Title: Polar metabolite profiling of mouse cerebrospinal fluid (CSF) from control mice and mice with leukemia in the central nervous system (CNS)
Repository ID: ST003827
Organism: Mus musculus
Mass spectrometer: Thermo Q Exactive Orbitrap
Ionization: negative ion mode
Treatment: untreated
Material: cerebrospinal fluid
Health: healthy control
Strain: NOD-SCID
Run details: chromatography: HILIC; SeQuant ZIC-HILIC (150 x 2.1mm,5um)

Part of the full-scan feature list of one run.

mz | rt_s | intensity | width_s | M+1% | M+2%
135.030 | 999 | 2.6e7 | 11 | - | -
128.035 | 999 | 5.5e6 | 29 | - | -
394.966 | 1004 | 1.6e7 | 4 | 15 | 9
135.030 | 1005 | 2.5e7 | 8 | - | -
105.019 | 1012 | 2.0e7 | 11 | - | -
94.981 | 1013 | 1.0e7 | 18 | - | -
135.030 | 1018 | 2.2e7 | 10 | - | -
166.957 | 1018 | 1.4e7 | 5 | - | -
140.978 | 1029 | 8.0e6 | 24 | - | -
294.904 | 1033 | 9.9e7 | 39 | - | -
930.694 | 1034 | 1.5e7 | 29 | - | -
312.915 | 1034 | 9.0e6 | 37 | 4 | -
738.760 | 1034 | 6.5e6 | 27 | 13 | -
612.799 | 1036 | 3.7e7 | 32 | - | -
824.729 | 1036 | 2.5e7 | 30 | 11 | -
546.825 | 1036 | 2.5e7 | 33 | - | -
718.764 | 1036 | 1.4e7 | 27 | - | -
771.748 | 1036 | 5.8e6 | 27 | - | -
96.988 | 1036 | 5.0e6 | 19 | - | -
652.792 | 1036 | 4.9e6 | 32 | - | -
685.779 | 1037 | 7.7e6 | 27 | - | -
314.900 | 1037 | 5.0e6 | 32 | - | -
228.932 | 1040 | 1.7e8 | 43 | - | -
400.869 | 1040 | 1.4e8 | 34 | - | -
334.897 | 1040 | 1.3e8 | 38 | 3 | -
268.924 | 1040 | 6.5e7 | 39 | 3 | -
440.861 | 1040 | 5.9e7 | 35 | 6 | -
347.886 | 1040 | 4.6e7 | 33 | - | -
367.883 | 1040 | 4.3e7 | 33 | 6 | -
506.833 | 1040 | 3.7e7 | 33 | 6 | -
184.968 | 1040 | 1.2e7 | 51 | - | -
559.816 | 1040 | 1.1e7 | 29 | - | -
665.781 | 1040 | 8.6e6 | 27 | - | -
162.960 | 1042 | 1.7e8 | 43 | - | -
188.939 | 1042 | 5.8e7 | 48 | - | -
100.986 | 1042 | 5.1e7 | 51 | 1 | 1
166.957 | 1042 | 3.7e7 | 43 | - | -
144.976 | 1042 | 1.4e7 | 36 | - | -
80.012 | 1042 | 1.2e7 | 51 | 3 | -
632.795 | 1042 | 8.2e6 | 28 | 10 | -
145.984 | 1042 | 5.5e6 | 49 | - | -
122.968 | 1044 | 5.8e7 | 51 | 1 | -
206.950 | 1044 | 7.2e6 | 46 | 3 | -
401.872 | 1045 | 6.8e6 | 34 | - | -
202.953 | 1047 | 7.2e6 | 41 | - | -
394.966 | 1050 | 1.2e8 | 3 | 16 | 8
257.982 | 1050 | 2.7e7 | 2 | - | -
416.948 | 1050 | 2.6e7 | 3 | 16 | -
306.986 | 1050 | 1.6e7 | 3 | - | -
456.940 | 1050 | 1.1e7 | 5 | - | -
259.985 | 1050 | 7.5e6 | 3 | - | -
94.981 | 1053 | 8.5e6 | 33 | - | -
355.873 | 1058 | 6.3e6 | 17 | 13 | -
408.856 | 1058 | 6.2e6 | 17 | 11 | -
456.835 | 1059 | 7.8e6 | 20 | - | -
522.807 | 1059 | 5.1e6 | 19 | - | -
350.871 | 1060 | 1.3e7 | 21 | 4 | -
178.934 | 1060 | 7.7e6 | 11 | - | -
416.843 | 1061 | 1.4e7 | 20 | - | -
310.878 | 1064 | 1.5e7 | 22 | 4 | 7
120.067 | 1064 | 6.0e6 | 5 | - | -
244.906 | 1066 | 1.7e7 | 23 | - | -
204.913 | 1066 | 1.4e7 | 24 | 2 | 7
94.981 | 1077 | 8.7e6 | 24 | - | -
105.019 | 1084 | 6.3e6 | 19 | - | -
94.981 | 1092 | 8.6e6 | 8 | - | -
94.981 | 1105 | 8.8e6 | 16 | - | -
105.019 | 1107 | 7.7e6 | 5 | - | -
135.030 | 1113 | 6.8e6 | 20 | - | -
94.981 | 1116 | 9.1e6 | 7 | - | -
105.019 | 1116 | 8.5e6 | 10 | - | -
394.966 | 1118 | 6.0e6 | 3 | 15 | 8
105.019 | 1125 | 8.7e6 | 8 | - | -
94.981 | 1131 | 8.5e6 | 7 | - | -
135.030 | 1133 | 7.4e6 | 21 | - | -
394.966 | 1136 | 9.6e6 | 6 | 16 | -
105.019 | 1138 | 9.6e6 | 33 | - | -
394.966 | 1141 | 1.7e7 | 3 | 16 | 8
394.966 | 1154 | 9.2e6 | 3 | 15 | 8
94.981 | 1154 | 8.2e6 | 8 | - | -
135.030 | 1159 | 7.1e6 | 7 | - | -
94.981 | 1169 | 9.0e6 | 21 | - | -
105.019 | 1176 | 9.6e6 | 7 | - | -
135.030 | 1176 | 7.7e6 | 21 | - | -
94.981 | 1187 | 8.3e6 | 16 | - | -
135.030 | 1192 | 7.6e6 | 10 | - | -
105.019 | 1197 | 1.0e7 | 25 | - | -
94.981 | 1202 | 8.9e6 | 16 | - | -
394.966 | 1212 | 5.1e6 | 3 | 15 | 10
135.030 | 1213 | 8.1e6 | 31 | - | -
94.981 | 1218 | 8.7e6 | 10 | - | -
94.981 | 1221 | 8.1e6 | 5 | - | -
105.019 | 1223 | 1.0e7 | 8 | - | -
94.981 | 1226 | 7.9e6 | 5 | - | -
105.019 | 1231 | 1.0e7 | 7 | - | -
135.030 | 1236 | 7.9e6 | 13 | - | -
94.981 | 1241 | 8.7e6 | 18 | - | -
105.019 | 1251 | 1.1e7 | 16 | - | -
